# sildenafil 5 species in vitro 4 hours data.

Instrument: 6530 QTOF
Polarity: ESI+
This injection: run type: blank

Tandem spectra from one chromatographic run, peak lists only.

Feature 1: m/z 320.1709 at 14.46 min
M/Z	RelativeIntensity
100.0467	1000
101.0498	340
101.0988	38
109.0749	101
114.9338	80
125.0579	433
130.8699	97
137.0220	64
138.0586	399
144.8458	34
152.9024	167
152.9468	43
154.0900	25
159.8951	235
160.0735	111
162.8740	30
180.9799	64
202.9117	88
206.9150	51
216.1992	30
248.9527	23
269.8204	25
276.1202	153
276.8284	28
298.1361	22
311.7287	26

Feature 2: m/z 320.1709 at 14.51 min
M/Z	RelativeIntensity
100.0495	1000
100.1198	42
101.0207	227
112.9660	339
125.0548	115
135.8943	55
145.9641	49
171.0832	29
171.1106	36
176.9106	129
184.8970	60
184.9833	33
186.0066	146
186.0385	67
199.9034	51
202.9072	164
204.9498	40
219.1888	33
277.0449	66
289.7726	33
292.0182	44
301.8427	33

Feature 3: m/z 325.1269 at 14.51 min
M/Z	RelativeIntensity
107.9609	354
107.9974	135
109.0756	227
115.8588	46
120.8800	337
120.9224	49
129.9523	210
129.9873	45
145.9054	223
159.1158	196
160.9597	134
176.8817	178
186.9958	55
198.9308	45
202.9079	550
202.9570	89
214.8526	196
214.9127	53
220.9120	266
223.0853	126
224.8436	45
232.8582	142
232.9848	44
244.8752	1000
244.9840	71
245.0640	63
246.2490	53
249.8379	240
321.0453	45

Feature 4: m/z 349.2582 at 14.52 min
M/Z	RelativeIntensity
109.1009	1000
110.1031	150
110.1393	67
110.9699	65
119.0808	372
121.1008	177
125.0953	118
131.0874	162
134.8951	75
135.1212	87
146.8509	67
152.9553	66
156.8940	312
157.1966	54
160.9113	423
178.9006	66
186.0781	327
186.1310	56
200.8828	65
200.9350	265
214.8582	869
214.9229	68
215.8701	65
229.9282	66
232.8726	583
244.8689	216
244.8927	162
343.0100	54

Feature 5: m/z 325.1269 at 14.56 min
M/Z	RelativeIntensity
104.9855	195
105.0243	53
108.0316	55
110.8612	49
119.0912	58
125.0931	137
135.1745	58
136.9686	473
144.0901	273
150.9621	221
167.0723	107
169.1133	49
173.1497	49
186.9082	210
194.8813	94
202.9111	1000
205.9019	60
207.1159	121
207.2104	51
208.2031	52
239.1013	304
273.7463	68

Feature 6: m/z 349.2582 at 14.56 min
M/Z	RelativeIntensity
101.0457	510
104.9947	379
107.0822	1000
110.1005	322
117.0732	124
121.1001	63
125.9149	71
134.8933	390
134.9284	50
136.0532	152
136.8773	91
145.0970	132
152.8995	325
152.9516	174
153.0188	61
158.8860	225
168.9653	203
176.9729	530
177.1910	139
188.9116	182
196.9114	182
200.1089	343
200.1694	71
212.8866	71
214.8546	891
218.1134	52
232.8660	266
258.8543	83
258.9031	50
291.7346	61
309.0712	67
314.3520	61
321.3736	51

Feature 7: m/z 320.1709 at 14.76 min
M/Z	RelativeIntensity
100.0469	1000
100.1141	41
105.0709	199
113.9831	86
123.0503	132
134.8903	59
134.9897	44
135.8971	88
140.9473	179
141.9121	74
143.0498	21
184.8973	132
185.9732	24
198.9322	23
202.9071	214
220.0981	62
224.7610	56
230.8734	172
231.2768	20
240.8423	35

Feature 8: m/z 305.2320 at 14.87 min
M/Z	RelativeIntensity
103.0836	54
107.0206	121
109.0961	101
116.9850	236
117.0168	64
118.9244	275
121.0238	333
121.0550	151
124.0904	51
125.0981	266
125.9852	161
126.9894	51
128.9652	382
130.8721	275
130.9958	252
133.0538	144
144.9147	141
155.1364	51
161.0543	1000
161.2067	71
181.0107	61
183.9784	75
184.8972	322
189.0665	214
190.0851	61
200.9179	344
202.0227	116
213.0244	55
213.1692	51
215.8873	52
217.0469	729
217.1763	63
228.8841	173
229.0438	201
271.0944	247

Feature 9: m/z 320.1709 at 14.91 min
M/Z	RelativeIntensity
100.0462	1000
100.1169	43
101.0917	49
109.1000	44
110.9732	341
125.0639	88
126.0682	89
128.8714	219
128.9027	62
129.0817	37
129.9742	43
132.9852	50
133.0135	56
140.9503	625
157.9169	156
172.1719	49
184.9016	118
186.9044	147
188.9049	159
192.8637	45
202.8999	226
202.9592	44
205.0536	256
220.9136	56
221.2462	38
232.8844	84
234.9624	116
244.1604	177
244.8317	73
286.2942	38

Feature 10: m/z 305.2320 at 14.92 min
M/Z	RelativeIntensity
105.0669	507
105.1011	96
114.8752	165
114.9220	72
116.0612	510
119.0835	105
130.8948	854
131.0391	41
135.0752	57
147.0353	179
149.9751	103
161.0636	126
172.8633	72
173.0434	207
174.0286	330
184.8860	215
200.9179	243
202.9134	95
215.9999	176
217.0469	1000
218.0445	576
220.9119	230
229.0434	302
244.8799	766
250.7591	50
262.8898	234
262.9744	68
267.0905	199

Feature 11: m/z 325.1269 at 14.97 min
M/Z	RelativeIntensity
110.9720	150
120.0673	469
120.0938	153
120.1189	54
134.8864	125
134.9266	62
135.1152	531
136.0574	264
146.8299	52
147.0068	55
153.0425	799
158.0787	73
166.0454	163
169.0977	592
184.9004	115
202.9030	1000
209.9055	52
218.0713	51
220.8737	320
220.9218	306
233.7544	72
245.2547	114
258.1483	123
281.9043	51
297.2654	51
309.1366	51

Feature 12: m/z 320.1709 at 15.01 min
M/Z	RelativeIntensity
100.0521	514
107.0831	498
107.1266	111
118.0750	430
121.1008	399
122.0910	162
125.0679	210
130.0622	400
133.0996	330
146.8091	80
152.9551	80
162.9722	161
166.8206	62
177.1917	55
178.8699	182
188.9333	266
191.8825	70
197.1277	70
202.9152	1000
219.8939	53
220.0369	70
220.9193	231
232.8789	80
243.8940	174
267.0737	53
268.1211	70
278.7411	62
301.7433	130

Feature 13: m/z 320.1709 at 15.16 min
M/Z	RelativeIntensity
100.0501	976
103.0505	365
103.9622	60
106.0720	264
111.0412	691
119.0109	139
121.1050	65
122.9367	1000
130.9935	139
141.8575	85
147.8253	69
150.8295	187
162.9153	397
179.8189	65
198.1902	48
198.8780	169
202.9074	838
220.1501	76
220.9182	85
223.8399	66
245.1199	93
307.9300	213

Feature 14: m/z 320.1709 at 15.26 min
M/Z	RelativeIntensity
100.0452	1000
101.0534	204
109.0679	367
111.0764	134
116.8751	165
122.9462	80
125.0551	204
130.9100	109
143.0711	114
153.0545	349
154.9908	284
162.9690	44
171.9241	37
178.9678	44
184.8876	125
185.2183	111
186.9142	255
187.0217	45
190.9176	38
193.1235	214
198.8860	228
202.9143	80

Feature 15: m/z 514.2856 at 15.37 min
M/Z	RelativeIntensity
100.0510	240
105.0632	144
119.0537	48
140.0675	1000
171.8790	48
177.0744	78
181.0894	528
209.2273	48
225.8060	48
247.9858	57
255.9960	81
276.8332	58
277.2333	67
291.0505	48
313.1849	183
317.1668	174
335.7834	72
371.8596	49
383.1512	208
388.9066	250
392.9576	268
396.8133	49
409.1315	87
411.1821	51
432.5103	67
465.8876	53
505.4223	48

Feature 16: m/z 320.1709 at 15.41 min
M/Z	RelativeIntensity
100.0440	1000
101.0544	340
104.9510	73
104.9841	77
107.0837	159
123.0513	539
125.0588	160
136.0577	251
140.9546	87
141.0043	68
144.9974	40
150.8278	155
152.8914	92
153.9135	93
162.8389	80
170.9496	40
184.9015	361
185.8642	47
187.0148	43
207.0861	141
235.7384	43
268.3086	40
285.2798	93
313.9613	36

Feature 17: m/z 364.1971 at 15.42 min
M/Z	RelativeIntensity
116.0498	47
119.0334	185
121.0798	62
136.0594	843
136.1480	46
136.9291	193
137.0242	110
137.0848	46
140.9930	64
141.1051	289
153.0238	177
154.9041	1000
157.8785	220
157.9583	46
190.8532	383
206.0640	161
210.8758	56
214.8487	386
220.9143	263
220.9865	75
228.1446	49
232.8867	120
241.9024	46
246.9348	85
258.8639	187
282.8663	155
319.8157	46

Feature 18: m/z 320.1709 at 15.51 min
M/Z	RelativeIntensity
100.0499	1000
101.0473	365
106.0609	313
109.0660	287
110.8733	67
117.8420	59
121.0680	111
124.9597	332
125.0627	271
136.0618	387
137.9306	66
138.0947	482
159.0497	224
184.8978	398
184.9366	67
186.1074	102
202.9167	762
206.1131	464
214.8636	133
214.9417	68
232.8692	149
258.1151	195
275.1281	101
290.0065	67
297.8539	183
298.7105	83

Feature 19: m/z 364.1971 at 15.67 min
M/Z	RelativeIntensity
100.0463	1000
108.0454	253
111.0384	263
122.9456	73
138.0227	84
141.0670	202
142.8411	51
146.9274	101
152.8935	342
163.0575	171
186.8653	261
204.8864	51
214.8604	132
215.8681	325
218.0149	211
220.9173	628
221.0159	53
221.8834	60
225.1700	50
232.8617	151
253.1123	132
260.8275	104
273.1783	60
280.1960	51
350.1181	60

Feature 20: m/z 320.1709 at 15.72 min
M/Z	RelativeIntensity
100.0462	1000
101.0443	173
101.0637	123
102.1317	36
105.0654	218
107.8621	37
109.9109	36
116.8836	130
125.0238	188
149.9400	37
150.9931	36
161.0852	127
162.9967	276
171.0619	144
172.9095	123
182.9404	72
190.8851	145
197.8437	43
200.9040	119
202.8468	149
202.9120	458
211.9692	87
214.8621	318
214.9001	98
214.9311	58
239.9300	43
244.8765	231
268.2074	46
290.7381	43

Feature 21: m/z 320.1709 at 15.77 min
M/Z	RelativeIntensity
100.0453	1000
100.0963	79
100.9625	36
107.0584	62
122.9503	134
125.0606	377
127.0624	83
129.8845	190
129.9297	43
140.9533	224
145.0166	168
186.8985	158
193.8583	161
202.9100	195
204.1412	38
204.9189	147
214.8542	204
214.9100	44
215.8789	24
217.0580	24
220.7508	43
220.9124	185
232.0307	256
258.0977	27
275.8340	24
312.2950	24

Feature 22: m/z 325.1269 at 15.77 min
M/Z	RelativeIntensity
101.0412	61
117.0703	93
148.9410	215
157.8870	133
157.9804	70
160.9194	274
161.0103	52
170.9946	51
176.0607	53
185.7861	50
202.9105	1000
203.0033	112
203.1013	106
214.8524	290
224.8983	135
232.8760	103
264.8852	72
266.2963	50
270.1685	50

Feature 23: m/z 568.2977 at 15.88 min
M/Z	RelativeIntensity
100.0106	240
100.0440	1000
132.9541	64
137.0511	358
152.0814	399
159.8707	63
173.1325	310
186.1272	171
195.9870	148
196.0621	218
237.0959	772
237.1670	67
237.2087	65
289.8993	53
303.0673	53
349.1655	53
349.2083	74
361.9127	95
439.1481	625
452.9432	100
499.7507	108
528.9736	54

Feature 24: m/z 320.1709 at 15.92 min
M/Z	RelativeIntensity
100.0464	1000
100.0978	91
102.9901	111
103.0319	56
128.0908	145
133.0960	60
133.8853	41
136.0943	71
136.1146	63
141.1017	47
149.0261	170
149.0570	118
172.9532	284
184.8979	86
188.9337	263
202.9063	445
209.0275	103
222.8488	118
222.8908	47
240.0173	42
268.8329	339
284.8048	41
318.3330	47

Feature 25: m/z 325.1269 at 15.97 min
M/Z	RelativeIntensity
115.0480	125
134.8871	365
134.9217	85
136.9989	280
137.0912	47
152.8990	86
180.8691	94
183.0110	46
184.8832	108
191.0115	169
195.0769	47
202.8027	185
202.9086	1000
205.1277	142
206.1165	123
208.1275	101
215.8612	177
220.9218	347
221.0398	47
223.8319	40
233.1072	39
235.1130	62
263.2318	39
264.8813	224
264.9342	62

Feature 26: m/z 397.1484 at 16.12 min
M/Z	RelativeIntensity
100.1121	128
146.0644	59
159.0755	24
180.9409	28
192.9866	220
198.8731	61
202.9490	20
204.9929	20
207.7998	1000
207.8615	165
207.9762	57
227.1324	136
245.8360	20
246.1771	24
276.8402	72
280.9418	24
280.9631	24
332.9180	28
341.1977	20
347.8831	20
353.9741	28
359.8359	25

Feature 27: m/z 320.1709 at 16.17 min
M/Z	RelativeIntensity
100.0478	1000
100.9458	99
102.9393	77
102.9665	29
105.0646	53
105.0974	22
119.0909	94
120.9835	66
121.0604	138
134.0608	183
155.9804	142
157.0990	125
159.8927	69
162.1050	67
179.0521	22
186.2116	24
198.9007	99
200.0729	43
202.9083	228
214.0655	90
214.1003	30
220.9200	98
226.0472	22
269.2276	26
294.0565	22
309.1866	22

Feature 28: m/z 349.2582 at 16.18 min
M/Z	RelativeIntensity
105.0676	352
105.1016	77
106.0693	302
109.1041	67
113.9021	251
122.1052	327
122.1531	42
123.1116	53
129.0133	602
129.1549	61
133.0510	314
138.0891	406
152.9007	491
152.9394	51
180.8567	67
193.2172	52
201.9211	151
202.9141	93
214.8600	1000
215.8542	184
232.8665	406
235.0066	79
245.3052	43
269.8674	42
274.8356	134
274.8936	51
282.1270	43
305.1687	44
324.8310	50
337.9610	50
346.7842	42

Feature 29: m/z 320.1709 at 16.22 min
M/Z	RelativeIntensity
100.0480	1000
100.9291	38
101.9683	49
105.0917	41
106.9514	37
113.9595	38
117.0727	272
121.9617	325
125.0976	105
128.9815	314
138.9886	130
158.1169	42
176.8671	96
196.8600	64
199.8295	186
200.9364	119
202.9060	180
202.9382	63
203.1165	128
203.1626	48
224.8604	323
240.8531	48
248.9604	42
252.9494	55
273.9355	43
304.1663	171

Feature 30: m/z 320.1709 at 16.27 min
M/Z	RelativeIntensity
100.0496	1000
100.9093	167
101.0615	71
102.9460	317
110.9996	175
118.0837	115
123.0563	244
126.9160	292
132.8584	52
143.0302	390
143.0839	58
144.9186	206
167.1831	48
174.9231	159
176.9480	91
184.9112	249
194.8447	55
199.0866	107
202.9082	48
214.8577	177
220.9226	231
242.7580	80
244.8698	106
250.0635	48
290.0552	48

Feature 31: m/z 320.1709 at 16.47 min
M/Z	RelativeIntensity
100.0457	1000
100.1158	38
100.8530	55
105.0700	277
105.1060	71
113.9575	153
113.9829	109
114.9210	35
122.9706	44
124.0294	38
132.0422	92
152.8965	97
152.9369	40
155.0081	32
156.8779	271
178.9602	45
184.8948	201
184.9444	38
200.9561	188
201.0126	70
201.0378	38
202.9185	90
205.2142	38
244.8769	203
248.9769	33
261.8328	33
268.2805	51

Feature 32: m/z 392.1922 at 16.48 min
M/Z	RelativeIntensity
100.0467	260
100.1026	41
100.9253	67
107.0106	105
108.0424	372
109.0665	525
115.9591	185
115.9876	73
136.0626	1000
136.1246	59
136.1482	38
154.0807	190
161.0236	31
185.1274	52
187.8998	67
198.8867	339
214.8456	56
221.8614	258
228.1678	32
230.8446	71
232.0257	73
232.8677	185
236.2290	31
256.9081	45
258.9077	136
259.9988	31
282.8951	79
290.0650	37
292.8586	86
306.3799	34
328.7531	37

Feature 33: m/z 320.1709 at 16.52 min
M/Z	RelativeIntensity
100.0487	1000
100.0932	93
102.0132	81
119.0057	42
121.9265	77
122.9476	88
123.9575	27
125.0571	223
131.0771	63
143.0831	65
146.9357	168
148.9357	64
174.1379	31
181.7770	28
182.9120	97
199.9265	31
202.9060	646
204.9180	71
220.9134	117
222.9079	66
232.2689	31
244.9221	295
253.8846	29
260.1414	134
285.3450	87
294.2430	36
296.7908	42

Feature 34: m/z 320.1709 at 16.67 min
M/Z	RelativeIntensity
100.0461	1000
101.0751	81
105.9621	40
107.9313	34
116.8655	40
125.0551	40
130.8800	49
180.9792	107
184.9427	311
186.0320	45
202.9082	81
220.9464	60
227.0994	62
235.1946	162
264.9543	36
266.9600	40
282.7892	47
284.9883	40
285.7523	41

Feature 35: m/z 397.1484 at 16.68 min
M/Z	RelativeIntensity
113.0622	1000
113.1330	66
122.0928	279
136.0616	112
152.1491	90
176.1098	283
180.8947	77
191.1035	236
202.9816	55
206.2652	55
215.9377	56
232.9498	55
261.1006	79
262.8636	122
262.9032	113
268.9090	55
277.0142	110
297.0680	55
319.3505	66
320.9713	255
321.0764	69
324.2226	78
328.9936	58
333.0329	55
349.1869	56
353.9616	57
376.0992	59
394.9682	68

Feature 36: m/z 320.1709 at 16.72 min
M/Z	RelativeIntensity
100.0485	1000
100.1000	34
125.0523	32
126.0606	86
127.1637	25
133.0646	100
144.0981	23
181.9477	39
193.1068	40
194.8734	213
196.9743	45
200.9155	110
202.9168	156
203.0963	20
207.8634	23
220.9180	194
269.0099	80
311.3145	20

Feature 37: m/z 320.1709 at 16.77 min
M/Z	RelativeIntensity
100.0468	1000
100.0952	57
100.1173	127
111.0803	183
112.1069	486
117.0667	93
119.0850	63
124.1031	90
124.9271	72
125.0615	63
142.9437	117
146.9548	55
152.8990	315
162.1442	54
175.8954	99
179.1207	568
186.0672	162
198.8927	73
198.9504	64
202.9037	447
202.9653	72
203.1452	66
204.9068	180
215.8681	420
217.1550	60
224.0560	47
225.8060	54
235.0325	47
270.8275	63
270.8557	54
284.0038	55

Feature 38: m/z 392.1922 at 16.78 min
M/Z	RelativeIntensity
100.0444	375
127.1637	46
136.0577	1000
137.0579	192
142.9903	166
161.1687	55
179.0460	184
181.2264	46
184.1086	163
185.0807	186
185.1627	55
196.9195	422
220.2337	47
258.8578	211
267.8319	551
269.0952	184
288.9442	66
306.7060	56
311.0923	47
327.1152	50
332.8971	46
372.4204	56
387.3036	156

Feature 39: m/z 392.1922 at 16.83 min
M/Z	RelativeIntensity
100.0490	1000
100.1142	51
101.0527	326
112.0033	37
121.9759	44
123.9629	37
131.0846	222
135.1483	53
136.0630	665
136.1490	39
137.0672	111
150.1181	131
163.0727	59
214.8503	327
232.8758	290
235.1232	37
235.9039	66
237.1293	46
248.2564	37
269.8051	297
269.8865	66
270.8881	138
274.8192	192
275.1954	52
276.8236	88
277.8437	37
294.8379	337
305.0638	37
314.8662	279
314.9336	54
328.1689	128
328.2551	37
382.2282	37

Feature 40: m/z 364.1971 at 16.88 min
M/Z	RelativeIntensity
100.0479	984
100.0834	184
108.0449	245
123.0742	80
127.0357	113
127.0717	76
135.0632	1000
135.8198	166
153.0617	249
154.9866	54
171.8964	100
177.8882	99
177.9148	99
184.9435	119
186.8340	218
199.1004	110
202.9136	309
205.1486	56
211.8911	263
213.0355	54
214.8618	162
214.8875	216
225.7458	76
230.8664	335
232.8630	292
242.0628	65
273.0796	125
294.8226	65
302.2737	82
